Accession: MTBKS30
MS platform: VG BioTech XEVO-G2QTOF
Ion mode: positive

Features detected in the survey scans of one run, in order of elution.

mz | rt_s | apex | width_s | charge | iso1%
525.217 | 455 | 3.0e2 | 4 | - | -
531.312 | 455 | 2.9e2 | 4 | - | -
317.288 | 455 | 2.5e2 | 5 | - | -
199.171 | 455 | 1.7e2 | 8 | - | -
467.228 | 455 | 1.6e2 | 6 | - | -
516.257 | 455 | 1.4e2 | 4 | - | -
499.228 | 455 | 3.2e2 | 3 | - | -
306.619 | 455 | 2.7e2 | 2 | - | -
487.264 | 455 | 2.2e2 | 4 | - | -
135.083 | 455 | 1.5e2 | 4 | - | -
509.386 | 455 | 1.5e2 | 2 | - | -
532.312 | 456 | 9.1e2 | 8 | 1 | 30
553.233 | 456 | 6.0e2 | 3 | - | -
485.253 | 456 | 4.5e2 | 5 | - | -
184.984 | 456 | 2.9e2 | 3 | - | -
499.277 | 456 | 2.6e2 | 4 | - | -
455.270 | 456 | 2.3e2 | 8 | - | -
111.522 | 456 | 2.2e2 | 9 | - | -
473.363 | 456 | 1.7e2 | 4 | - | -
531.286 | 456 | 1.4e2 | 2 | - | -
135.078 | 456 | 1.4e2 | 12 | - | -
438.265 | 456 | 1.4e2 | 4 | - | -
491.297 | 456 | 5.4e2 | 5 | - | -
265.156 | 456 | 2.7e2 | 3 | - | -
487.270 | 456 | 2.5e2 | 4 | - | -
502.291 | 456 | 2.5e2 | 3 | - | -
492.306 | 456 | 2.2e2 | 6 | - | -
491.372 | 456 | 2.1e2 | 4 | - | -
523.297 | 456 | 1.6e2 | 3 | - | -
431.317 | 456 | 1.5e2 | 8 | - | -
516.269 | 456 | 1.4e2 | 3 | - | -
188.958 | 456 | 1.4e2 | 4 | - | -
532.323 | 457 | 6.3e2 | 4 | - | -
437.273 | 457 | 4.2e2 | 7 | - | -
717.389 | 457 | 3.4e2 | 5 | 1 | 46
560.343 | 457 | 2.7e2 | 5 | - | -
327.134 | 457 | 2.5e2 | 5 | - | -
531.319 | 457 | 2.1e2 | 4 | - | -
523.308 | 457 | 1.3e2 | 6 | - | -
479.261 | 457 | 8.1e2 | 6 | - | -
